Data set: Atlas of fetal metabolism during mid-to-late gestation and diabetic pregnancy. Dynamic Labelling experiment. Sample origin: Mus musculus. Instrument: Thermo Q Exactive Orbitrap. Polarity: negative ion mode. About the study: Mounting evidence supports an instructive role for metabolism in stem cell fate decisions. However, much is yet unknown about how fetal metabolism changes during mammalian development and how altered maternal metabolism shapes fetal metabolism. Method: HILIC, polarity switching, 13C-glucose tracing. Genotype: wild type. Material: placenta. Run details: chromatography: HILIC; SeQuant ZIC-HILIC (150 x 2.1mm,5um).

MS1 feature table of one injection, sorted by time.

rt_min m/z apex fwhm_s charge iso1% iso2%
11.93 319.0623 1.1e6 20 1 8 6
11.93 185.0894 5.3e5 20 1 6 -
11.93 265.0563 4.0e5 20 1 7 -
11.93 237.1234 3.4e5 206 - - -
12.10 166.0530 1.7e6 213 - - -
12.21 232.9237 5.4e5 169 - - -
12.26 341.1906 2.7e5 20 1 14 -
12.32 173.1030 7.4e6 20 1 8 1
12.32 131.0812 3.3e6 16 1 5 1
12.32 94.9792 2.5e6 87 - - -
12.32 172.9567 2.3e6 179 - - -
12.32 154.9460 1.7e6 179 - - -
12.32 369.1966 1.2e6 16 1 15 -
12.32 178.0584 7.4e5 23 1 7 3
12.32 235.0778 3.5e5 23 1 7 -
12.32 156.0764 3.0e5 16 1 7 4
12.37 195.0851 1.1e6 23 1 7 1
12.59 194.9047 2.4e6 57 - - -
12.59 320.0612 2.3e6 13 1 17 8
12.59 302.0508 2.1e6 13 1 15 8
12.59 116.9271 1.7e6 64 - - -
12.59 240.0503 6.9e5 13 1 15 -
12.59 342.0429 5.7e5 16 1 16 -
12.59 272.8825 4.3e5 50 - - -
12.59 195.9046 3.5e5 57 1 7 -
12.70 187.1188 1.2e6 16 1 7 -
13.44 166.0531 1.9e6 164 - - -
13.44 328.9241 2.6e5 150 1 17 11
14.19 94.9793 2.3e6 17 - - -
15.37 579.8085 3.4e5 31 1 17 -
15.43 824.7227 9.5e5 24 1 10 4
15.43 718.7586 7.2e5 24 1 9 3
15.43 930.6866 6.8e5 24 1 12 4
15.43 632.7906 4.7e5 27 1 11 -
15.43 665.7765 4.6e5 24 1 10 -
15.43 559.8122 4.5e5 27 1 9 -
15.43 685.7726 4.2e5 24 1 15 -
15.43 771.7404 2.9e5 24 1 18 -
15.49 612.7943 1.2e6 31 1 8 3
15.49 347.8846 9.6e5 30 1 5 -
15.49 367.8807 8.8e5 34 1 7 -
15.49 80.0103 7.9e5 21 - - -
15.49 546.8228 5.8e5 27 1 8 4
15.49 144.9740 4.9e5 37 - - -
15.49 738.7548 3.4e5 24 1 12 -
15.49 202.9513 3.2e5 17 - - -
15.49 449.8592 2.7e5 27 - - -
15.55 162.9587 2.2e7 17 1 1 1
15.55 228.9309 2.1e7 17 1 2 1
15.55 122.9662 1.6e7 17 1 1 1
15.55 188.9380 1.1e7 17 1 2 1
15.55 334.8951 7.5e6 17 1 3 2
15.55 140.9767 6.7e6 21 1 1 1
15.55 294.9026 6.4e6 17 1 4 2
15.55 400.8665 6.0e6 20 1 5 2
15.55 100.9842 5.5e6 24 1 1 1
15.55 206.9487 4.3e6 17 1 2 1
15.55 268.9236 2.9e6 17 1 2 -
15.55 277.9238 2.3e6 17 1 10 -
15.55 312.9133 2.2e6 17 1 4 -
15.55 171.9590 2.1e6 17 1 2 -
15.55 440.8589 2.0e6 24 1 5 2
15.55 184.9666 1.7e6 21 1 3 -
15.55 166.9560 1.5e6 17 - - -
15.55 237.9311 1.4e6 17 - - -
15.55 96.9868 1.2e6 17 - - -
15.55 343.8952 1.1e6 17 1 4 -
15.55 145.9820 9.6e5 17 - - -
15.55 506.8302 9.4e5 27 1 7 3
15.55 286.9242 2.6e5 17 - - -
15.55 246.9415 2.6e5 17 - - -
15.55 272.9209 2.6e5 17 - - -
15.60 212.9569 6.9e5 14 - - -
15.60 146.9849 6.6e5 17 - - -
15.60 318.9212 3.6e5 14 - - -
15.60 384.8929 2.8e5 21 - - -
15.66 94.9792 2.0e6 17 - - -
15.72 244.9048 7.9e5 14 - - -
15.72 416.8406 6.4e5 10 - - -
15.72 310.8767 5.7e5 14 - - -
15.72 350.8689 4.6e5 10 - - -
15.72 456.8329 2.9e5 10 - - -
15.77 204.9121 1.6e6 17 - - -
15.77 95.9843 7.7e5 10 - - -
15.77 326.8505 4.9e5 14 - - -
15.77 178.9327 3.6e5 17 - - -
15.77 382.8168 2.9e5 10 - - -
15.83 138.9400 1.6e6 27 - - -
15.83 260.8789 6.4e5 13 - - -
15.83 156.9506 4.9e5 27 - - -
15.83 182.9300 4.4e5 27 - - -
15.83 342.8242 4.1e5 13 - - -
15.89 220.8861 4.4e6 20 1 2 14
15.89 72.9683 2.7e6 10 - - -
15.89 285.8532 3.0e5 20 - - -
15.94 236.8602 2.5e7 17 1 2 20
15.94 116.9581 1.7e7 24 1 1 7
15.94 160.9480 5.8e6 24 1 2 6
15.94 292.8268 5.2e6 17 1 2 29
15.94 198.9040 5.1e6 17 1 2 14
15.94 154.9140 5.1e6 17 1 1 13
15.94 139.9741 5.0e6 24 - - -
15.94 95.9843 4.0e6 13 - - -
15.94 374.7719 3.4e6 17 1 3 33
15.94 336.8164 1.6e6 17 1 3 27
15.94 430.7381 1.3e6 17 1 4 41
15.94 276.8527 1.3e6 20 1 2 22
15.94 358.7982 1.1e6 24 1 3 26
15.94 216.9147 1.1e6 17 - - -
15.94 301.8269 9.6e5 17 - - -
15.94 512.6834 9.0e5 17 1 7 52
15.94 172.9246 6.5e5 17 - - -
15.94 177.9301 5.7e5 17 - - -
15.94 414.7645 5.7e5 27 1 5 33
15.94 254.8708 5.3e5 17 - - -
15.94 474.7279 4.7e5 17 - - -
15.94 357.7931 4.4e5 17 - - -
15.94 298.8605 4.2e5 17 - - -
15.94 496.7098 4.1e5 27 - - -
15.94 210.8807 3.9e5 17 - - -
15.94 436.7721 3.8e5 17 - - -
15.94 141.9722 3.4e5 21 - - -
15.94 240.8564 3.2e5 17 - - -
15.94 97.9824 2.7e5 24 - - -
15.94 303.8250 2.7e5 17 - - -
15.94 568.6496 2.7e5 17 - - -
15.94 74.9664 2.6e5 24 - - -
16.23 398.7905 2.9e5 14 - - -
16.28 260.8789 5.3e5 17 - - -
16.28 342.8242 4.2e5 17 - - -
16.28 382.8168 2.8e5 14 - - -
16.34 204.9122 8.4e5 34 1 2 6
16.34 326.8505 4.3e5 17 - - -
16.34 366.8427 2.9e5 21 - - -
16.40 244.9049 6.3e5 42 1 2 7
16.46 310.8768 4.5e5 41 1 3 7
16.46 350.8690 3.0e5 48 1 5 6
16.63 188.9381 4.4e5 124 1 3 -
16.81 228.9309 9.1e5 124 - - -
16.81 162.9589 7.3e5 169 - - -
16.81 334.8952 3.7e5 104 1 5 -
16.81 122.9662 3.6e5 186 - - -
16.81 294.9027 3.2e5 111 1 3 4
17.56 94.9916 5.4e5 94 - - -
17.90 94.9916 6.0e5 21 - - -
18.24 94.9916 6.5e5 21 - - -
18.98 94.9916 7.8e5 44 - - -
19.27 94.9916 8.3e5 21 - - -
19.60 116.9272 7.3e5 167 - - -
19.60 194.9047 6.1e5 137 - - -
20.38 94.9916 9.8e5 77 - - -
20.49 94.9793 1.8e6 16 - - -
21.54 94.9916 1.0e6 56 - - -
21.92 94.9916 1.1e6 26 - - -
21.92 406.9011 4.7e5 66 1 21 -
22.03 328.9241 6.4e5 246 1 14 10
22.03 172.9690 3.0e5 281 - - -
22.09 250.9469 5.6e5 253 - - -
22.09 154.9584 5.5e5 287 - - -
22.09 314.8851 3.4e5 328 - - -
22.58 254.9183 4.0e5 335 - - -
23.03 255.2322 1.7e6 17 1 17 -
23.03 235.1205 1.6e6 13 1 13 -
23.03 172.9567 1.1e6 27 - - -
23.03 283.2635 1.1e6 17 1 19 -
23.03 154.9460 8.4e5 27 - - -
23.03 292.1912 2.9e5 13 1 18 -
23.03 232.9237 2.5e5 20 - - -
23.08 94.9793 2.5e6 33 - - -
23.08 170.9956 5.6e5 26 1 3 5
23.08 148.9512 5.4e5 13 - - -
23.14 205.1587 3.7e5 13 1 16 -
23.14 336.3263 2.7e5 13 1 23 -
23.41 135.9437 4.0e5 107 - - -
23.47 94.9792 2.5e6 40 - - -
23.85 94.9793 2.3e6 20 - - -
24.42 94.9793 1.8e6 17 - - -
27.21 94.9792 1.0e6 34 - - -
